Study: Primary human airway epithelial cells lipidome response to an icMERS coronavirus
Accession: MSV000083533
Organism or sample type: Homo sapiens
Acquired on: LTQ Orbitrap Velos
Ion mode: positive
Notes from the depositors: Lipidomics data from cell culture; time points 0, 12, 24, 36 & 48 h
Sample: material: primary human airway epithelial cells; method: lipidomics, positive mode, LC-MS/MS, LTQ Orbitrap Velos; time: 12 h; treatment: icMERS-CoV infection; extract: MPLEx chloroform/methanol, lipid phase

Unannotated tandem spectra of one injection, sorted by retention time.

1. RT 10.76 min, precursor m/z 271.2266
125.0721:3 151.1747:5 171.1683:4 187.1324:6 193.0849:2 195.2008:6 197.1422:6 211.1574:8 213.1569:2 215.1389:9 225.2287:17 227.2776:6 229.2587:7 235.1791:16 239.2092:4 253.2572:100

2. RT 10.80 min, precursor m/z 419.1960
127.0971:18 149.1307:5 193.1264:10 221.1436:21 245.1104:11 255.2122:6 265.1874:9 275.2063:25 293.1435:12 297.2079:34 301.1512:26 331.0088:7 335.3180:6 341.2254:9 345.2438:7 356.3115:6 357.3928:5 359.2151:11 361.2951:13 363.2146:9 373.3382:11 375.3028:7 376.4007:5 383.3057:11 387.2179:15 388.3137:6 401.2742:100 402.2820:44

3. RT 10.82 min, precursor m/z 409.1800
140.0991:2 293.2305:3 305.2247:3 306.1207:4 307.1562:6 308.2187:4 309.2919:4 321.3718:3 324.2182:2 331.1280:55 345.4098:2 349.2845:7 351.2145:6 352.3228:3 353.2310:3 363.2753:5 364.2738:3 373.3057:7 377.0956:100 378.1099:4 390.2654:17 391.2676:64 392.2389:31

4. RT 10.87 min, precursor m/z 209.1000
83.1116:6 96.8826:4 103.1148:4 107.0123:2 109.1076:4 115.0229:49 121.0298:3 123.0425:11 126.0438:3 129.9534:6 131.0491:48 135.0930:17 139.0924:8 147.1607:4 149.0874:5 150.0129:2 151.1023:13 153.0636:8 163.1863:8 167.0504:11 181.1857:25 191.1335:100 191.8806:4

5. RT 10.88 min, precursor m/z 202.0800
97.1038:8 110.1241:3 117.0915:9 130.0981:4 131.1112:4 141.1116:70 142.0282:52 142.9939:3 145.0715:6 146.1898:4 154.0195:7 155.1084:7 156.0508:7 159.1155:20 160.1567:12 160.9135:5 167.0905:14 173.1485:5 183.1391:18 184.2209:100 185.1089:37

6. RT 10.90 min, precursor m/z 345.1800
105.0035:38 105.9971:28 107.0152:8 121.1436:4 203.1653:5 207.0796:14 221.0903:9 222.1441:13 223.0851:56 224.0527:64 225.0635:85 226.2382:5 227.2046:3 241.2597:5 242.2815:3 249.2180:3 251.1762:5 271.2013:4 275.2479:5 283.2016:3 285.3095:5 287.1856:7 289.1496:9 299.2145:6 309.2191:6 312.1221:6 327.1571:100 328.2712:8

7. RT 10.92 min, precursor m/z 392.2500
308.1971:100 374.2438:50 392.2547:52

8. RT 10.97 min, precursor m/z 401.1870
156.0695:3 232.2351:3 247.2235:18 263.1482:7 265.0860:27 267.2792:3 271.2428:4 277.2119:2 279.2189:4 281.1859:7 291.2064:5 311.3078:3 323.2525:3 327.2444:3 329.2414:3 337.2331:3 338.3734:3 341.2907:8 343.3417:3 345.1830:12 355.3450:6 356.2990:4 357.2809:5 365.2919:13 369.2842:5 382.3074:7 383.2805:100 384.1623:10

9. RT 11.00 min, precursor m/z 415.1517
119.0884:22 142.0190:8 143.0376:8 156.0523:13 247.1339:15 261.1279:16 277.1934:2 279.1591:100 293.2475:8 295.1627:7 359.2192:4 379.4448:4 383.3181:3 396.2967:4 397.3550:24

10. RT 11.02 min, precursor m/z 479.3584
102.1277:24 103.1301:10 163.0521:9 179.0464:7 193.0617:13 275.7805:4 284.9646:4 308.1966:57 331.1296:7 371.1028:4 374.2433:34 377.2356:15 391.0955:5 392.2536:100 395.2448:20 423.1322:30 433.1613:6 469.1700:4

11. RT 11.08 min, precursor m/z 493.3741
102.1109:58 373.1678:2 380.4075:7 381.3862:12 392.2957:100 393.3381:12 394.3794:9 433.4023:4 435.3258:7 437.2240:3 451.2742:6 463.3302:3 475.3611:18 476.3762:9

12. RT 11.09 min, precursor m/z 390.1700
223.1653:6 288.1604:8 289.1376:15 305.2491:2 306.1849:100 307.2340:19 320.2574:2 325.2622:12 329.2171:5 332.3268:3 333.1838:8 334.1550:11 345.1865:5 355.2364:9 362.3274:4 371.3832:8 372.2129:90 373.1753:13

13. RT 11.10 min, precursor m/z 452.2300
290.1984:2 294.2382:3 319.1463:3 325.2819:2 330.2191:3 332.3108:3 351.3908:3 352.4228:2 353.3682:2 357.1122:3 367.2693:3 378.3523:3 388.1681:3 390.3468:3 391.2765:2 392.3717:23 393.3293:100 394.3743:36 396.3178:3 399.3637:3 407.3445:4 411.3572:3 416.3976:5 417.2275:5 420.3516:6 434.3874:47 435.3069:20 436.1758:2

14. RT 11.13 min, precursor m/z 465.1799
331.1852:3 377.1487:3 387.2450:74 392.3255:8 409.1667:22 433.1828:100

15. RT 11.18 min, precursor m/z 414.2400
279.1501:7 280.2143:8 291.1410:7 293.2512:6 294.2819:6 323.1630:6 327.0712:9 330.3784:7 337.2878:6 351.2277:16 353.2086:15 354.3054:13 356.2345:14 357.6513:6 358.2889:7 368.3449:8 369.2693:11 371.1900:10 378.4604:13 379.3868:13 381.2136:7 382.3123:12 386.2865:6 395.4059:30 396.2719:100 397.2869:62 398.2403:8 406.0001:12

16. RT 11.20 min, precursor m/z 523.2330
123.0788:2 132.1383:21 202.0378:3 219.2146:2 279.1708:3 333.3071:3 387.2461:3 392.3708:3 393.3330:15 421.2743:94 425.2580:4 435.3540:5 436.4779:2 447.4541:8 462.7085:3 463.4439:9 465.2305:100 481.2863:4 487.3329:8 505.2856:42 506.2610:9

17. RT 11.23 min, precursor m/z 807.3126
392.4467:9 415.1684:37 416.2170:20 417.4665:11 494.2704:9 517.4041:9 523.3448:10 547.2621:10 621.6019:19 622.6523:29 671.7029:7 674.5071:9 687.5573:15 691.6505:13 697.6112:10 700.4254:10 704.4026:8 707.1793:8 709.9379:9 713.5591:8 720.6733:41 736.7621:8 744.6785:11 747.5129:15 763.6158:11 789.5587:100 790.6647:20 798.3074:22

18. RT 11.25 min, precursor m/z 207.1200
57.0524:7 91.0693:32 115.1385:3 123.1106:5 129.0901:100 135.1341:3 137.1013:3 151.1468:5 161.1584:2 165.1866:3 179.0796:6 201.1476:2

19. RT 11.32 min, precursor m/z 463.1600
275.0078:17 351.0392:18 376.2589:3 407.1018:100 463.1646:32

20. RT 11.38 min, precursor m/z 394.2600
98.8936:2 308.1969:18 309.1998:44 310.2023:100 374.2433:4 376.2495:72 394.2607:77

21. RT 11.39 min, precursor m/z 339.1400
105.0286:53 119.0026:4 193.1295:4 195.1911:3 203.0370:8 207.1462:2 217.0496:48 219.0853:16 220.1187:3 229.1379:3 233.0704:6 235.1613:6 243.0486:2 245.1389:2 247.1149:4 261.1664:12 265.1242:3 279.1807:6 281.2096:3 283.1653:3 293.1384:10 295.1270:8 297.1611:4 303.3174:6 307.1848:2 311.1547:8 321.1624:100 322.2636:5

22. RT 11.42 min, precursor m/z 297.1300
99.1142:21 105.1290:3 123.0870:2 140.0649:16 155.0801:10 165.1762:5 175.1944:4 193.0468:3 219.0946:4 224.2361:2 233.2634:7 241.0662:2 243.1839:3 251.1964:7 261.2047:11 279.2122:100 297.1295:5

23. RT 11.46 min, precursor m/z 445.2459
149.0437:4 164.0878:3 207.2478:4 208.1294:2 221.1875:3 225.0633:4 253.1584:3 261.7127:3 263.0561:4 268.2901:3 278.1134:3 303.2558:3 325.1154:9 326.3218:3 341.2159:6 343.2748:4 345.7103:4 357.2140:3 367.3291:3 371.1807:4 388.2202:4 403.2328:7 409.3324:5 410.1095:3 413.4457:2 427.3493:17 429.0806:100 429.7733:3

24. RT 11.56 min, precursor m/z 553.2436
144.0861:7 279.1644:2 365.2129:4 392.2806:30 393.4178:4 394.3737:2 397.4227:2 433.3690:3 435.4538:4 437.3468:4 451.2418:3 465.3905:2 477.3991:5 479.3230:3 492.7281:6 493.3726:21 495.2903:100 496.3633:5 497.3840:2 507.5504:3 517.4668:5 518.3435:3 534.3255:3 535.4219:43 536.3827:6

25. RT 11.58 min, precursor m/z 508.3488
191.1746:4 348.2859:5 350.9546:4 362.2786:4 369.1083:4 378.2705:5 388.2908:4 392.2657:35 393.4042:100 396.4040:4 407.3265:6 421.3268:40 423.4533:5 424.3084:5 427.1401:4 445.0568:6 448.2711:7 450.4076:19 460.3983:5 461.2366:4 462.3798:5 464.0857:6 472.5095:7 473.4012:8 475.4323:7 476.2313:9 490.3087:68 491.2772:20

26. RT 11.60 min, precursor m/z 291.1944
123.0965:9 137.1830:3 149.0575:8 163.1287:6 169.1810:12 171.1581:5 175.1064:5 190.1261:24 206.2347:6 207.1473:30 213.2608:3 217.2245:3 219.1608:5 221.2344:3 231.2023:9 233.2233:9 234.1735:9 235.2401:16 245.1995:12 247.2526:5 248.2985:7 249.2006:7 255.2159:8 263.2388:6 272.0739:6 273.2182:100 274.1524:16 291.1964:18

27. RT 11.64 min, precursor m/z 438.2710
313.2122:2 365.3166:2 379.3726:4 381.3509:3 393.3639:9 394.3326:52 395.2891:3 407.2129:4 421.3075:30 422.3202:100

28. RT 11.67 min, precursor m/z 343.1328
105.0260:42 209.0725:11 221.0916:31 223.0741:100 249.0532:3 297.2307:3 325.1483:16

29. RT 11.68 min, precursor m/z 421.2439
319.1658:100 320.0821:3 337.1785:18 367.3482:6 368.3600:5 375.2697:7 376.2860:17 403.3123:4 404.2267:3

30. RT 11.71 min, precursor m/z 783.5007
374.3178:10 392.3451:100 397.2059:24 409.3884:26 455.3853:13 501.4426:12 517.4589:8 601.3658:13 605.9070:13 609.5610:8 642.6896:11 651.3477:15 652.2101:13 663.3429:14 689.5841:8 697.8016:15 707.6136:18 712.4453:12 723.4482:21 724.8270:14 725.5660:14 737.6461:8 739.5775:12 740.5626:12 748.7921:9 765.1078:23 765.8127:40 766.7042:14

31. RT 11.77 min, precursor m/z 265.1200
105.0433:62 117.0573:6 123.1391:2 143.1062:3 145.0922:4 147.0603:7 149.1377:2 159.1930:2 161.0650:100 205.2442:4 207.1987:3 209.2039:3 219.1808:9 221.2656:2 223.0772:57 229.1886:5 233.2165:3 237.1993:2 246.1526:3 247.1765:45

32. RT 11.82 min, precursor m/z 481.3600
321.0218:2 361.2871:3 379.2394:2 392.2827:23 393.3096:98 394.2881:100 394.9586:5 403.3700:2 421.2628:8 422.3575:5 423.3586:6 425.2474:3 435.4210:7 437.3498:2 462.3660:2 463.2868:23 464.2962:4

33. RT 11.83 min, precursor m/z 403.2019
239.2104:4 249.2639:3 255.2453:6 263.1305:7 271.2631:5 283.2796:16 286.3292:7 297.1891:4 299.3369:5 306.3547:4 325.1828:5 329.2185:9 341.3108:6 343.3159:10 345.2176:9 347.3195:20 357.3080:16 358.2829:6 359.1898:4 360.2953:4 366.3474:6 367.3661:5 371.2416:5 373.2341:4 375.2989:10 384.4396:9 385.3021:100 386.2580:26

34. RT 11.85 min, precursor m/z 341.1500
105.0497:22 117.0759:6 147.0837:4 149.1291:5 182.2017:4 191.2071:4 193.2098:4 196.1459:5 219.1611:34 220.1764:23 221.1537:61 222.0909:11 223.1080:16 235.2036:7 236.2852:5 237.1389:37 238.2440:11 247.1671:37 263.1451:5 281.2142:4 283.1439:7 295.2246:11 297.2215:4 305.2522:5 313.2574:5 314.2102:41 323.2270:100 324.1846:7

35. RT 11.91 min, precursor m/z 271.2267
149.1324:4 171.0564:5 173.1212:3 183.1764:4 195.1923:3 197.2211:7 199.2475:2 201.1929:3 209.1536:2 213.2092:2 215.1387:11 228.2506:3 236.1347:5 253.2275:100

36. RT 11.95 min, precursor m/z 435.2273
98.9841:100 102.1275:9 102.1407:6 105.0335:13 110.8870:6 130.1256:6 131.0117:5 140.1419:7 168.9340:6 196.2373:6 210.9491:20 226.1235:9 227.7549:6 234.8981:5 258.8752:6 351.2450:17 376.2586:49 377.2682:9 417.2987:8

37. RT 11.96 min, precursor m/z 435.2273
226.2036:7 315.1906:6 320.9938:16 322.9279:30 324.9748:17 329.1741:4 333.3721:5 349.1091:4 351.3314:20 357.2305:6 359.3730:6 361.3118:4 371.2288:5 373.3915:5 375.3664:14 376.3062:31 377.2933:18 379.4067:4 381.4247:7 389.3539:10 390.2944:7 391.2975:5 393.3392:5 399.3343:30 405.3555:7 407.3556:5 417.3116:100 418.3182:18

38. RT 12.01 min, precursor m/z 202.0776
128.0481:3 132.0954:3 140.0310:3 141.1722:75 142.0766:100 143.0612:15 158.0364:7 159.1924:23 160.9920:40 173.1619:11 183.2334:12 185.1768:41 199.1645:3

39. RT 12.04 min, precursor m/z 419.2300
117.0618:9 127.1464:8 221.1402:11 252.2198:8 263.1677:6 269.2045:8 270.1514:7 273.1231:6 275.2007:21 293.1805:8 297.2198:33 299.1289:10 335.2501:10 341.2383:6 343.2589:6 345.2205:14 359.2559:10 361.3018:8 363.2658:19 373.3199:14 374.3614:8 375.2714:9 377.4047:9 383.2979:15 387.3603:12 391.3017:10 401.3246:100 402.2939:23

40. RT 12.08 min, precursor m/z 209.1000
83.1140:4 103.0864:3 105.0493:2 115.0844:60 125.0467:5 129.1410:13 130.0536:26 131.0826:21 135.1209:12 148.1909:2 149.1353:22 151.1832:15 153.1864:27 163.1762:18 165.1535:15 167.1873:17 181.1617:20 182.1255:5 191.1357:100 191.8748:3

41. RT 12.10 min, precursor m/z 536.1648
116.1069:2 147.0656:2 149.0449:50 167.0554:18 221.0842:9 223.0635:10 225.0427:5 239.0948:7 281.0512:51 299.0618:100 326.9655:4 341.0176:7 344.9762:24 355.0693:2 359.0284:14 415.0364:37

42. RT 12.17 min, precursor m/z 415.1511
119.0908:2 142.0096:8 143.0008:10 156.0157:18 247.0703:14 261.0775:16 279.1007:100 293.1310:8 295.1819:3 355.3005:2 359.1826:9 379.1479:3 396.3037:4 397.2812:11

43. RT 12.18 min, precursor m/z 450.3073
265.0254:2 362.4487:6 363.2842:10 377.3007:4 387.3084:2 390.1775:5 392.3159:100 393.2971:3 394.1856:4 405.4152:4 409.2037:4 414.3803:4 415.4607:2 431.7907:3 433.3893:7

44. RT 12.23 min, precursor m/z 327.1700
105.0347:32 205.0455:16 207.0745:100 221.0307:4 223.0553:48 231.1800:3 235.2845:4 249.1212:11 251.1122:3 253.2633:11 281.2373:3 309.1671:35 310.1757:2

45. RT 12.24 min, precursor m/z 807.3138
347.2715:10 386.2920:12 415.2165:55 487.3516:11 494.1980:12 531.3406:13 573.8708:16 593.5619:13 604.7058:19 622.6876:45 624.7780:14 663.5439:10 677.3357:29 685.4426:10 702.6498:16 707.4172:11 719.5363:17 720.5406:100 733.2974:18 739.2268:10 747.3396:24 749.5986:17 763.6122:21 771.2556:13 787.8782:13 789.6608:85 790.7003:65 799.2058:21

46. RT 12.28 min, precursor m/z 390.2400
189.1506:2 223.1524:4 306.1748:100 307.1580:19 311.1502:2 327.1277:3 358.2287:4 362.2223:6 372.2307:26 373.1507:7

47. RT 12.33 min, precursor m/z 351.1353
105.1104:4 138.1318:9 167.1140:3 185.0986:7 195.1764:5 207.0923:5 229.2364:5 231.1443:13 247.1204:11 249.1282:4 251.1905:4 255.1684:4 259.1849:3 263.2650:7 273.1916:10 277.2283:3 287.1999:3 291.2948:8 293.2460:13 295.1900:4 305.3247:17 307.2587:6 309.2389:4 315.2948:11 319.2990:5 323.3629:3 333.2516:100 334.3152:5

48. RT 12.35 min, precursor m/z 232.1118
107.0812:34 109.1064:100 128.0612:7 135.0595:55 136.0928:20 145.1207:7 148.0946:12 148.9720:42 151.0078:13 161.1632:69 162.2078:26 171.0995:18 171.9367:13 172.8427:38 175.1730:79 186.1289:29 187.1064:29 188.0371:23 189.1955:50 197.2397:18 200.1393:10 201.2447:22 204.1056:34 213.1958:17 214.1568:94 215.1446:85 216.1081:20 228.1029:10

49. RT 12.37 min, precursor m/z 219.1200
80.9786:2 89.1268:6 90.9996:9 117.0558:6 119.1575:4 121.0615:6 123.0746:5 135.0569:15 137.1255:3 140.9965:9 145.0552:41 149.0202:49 159.1009:9 161.1192:6 163.1543:39 163.8323:2 173.1254:62 175.1668:3 177.1868:11 178.0490:3 187.1209:2 191.1237:21 201.0923:100 202.2175:2

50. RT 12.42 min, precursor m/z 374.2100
104.9776:2 236.0689:3 252.0974:4 254.0937:30 311.1951:2 318.1084:2 329.1232:100 340.1974:6 341.1790:6 356.1869:12 357.2173:9

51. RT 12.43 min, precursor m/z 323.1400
105.0173:24 128.9522:3 141.1298:3 167.1347:8 169.1601:3 179.1350:5 201.1468:3 203.2005:4 205.2415:4 217.1956:5 219.1182:8 231.1800:9 235.2673:2 239.1616:3 244.1754:4 245.1344:82 263.2382:6 265.2093:14 267.1989:4 277.2049:4 279.1519:3 281.2824:3 287.3512:4 291.2893:4 294.2356:2 295.1608:76 304.3391:8 305.2260:100
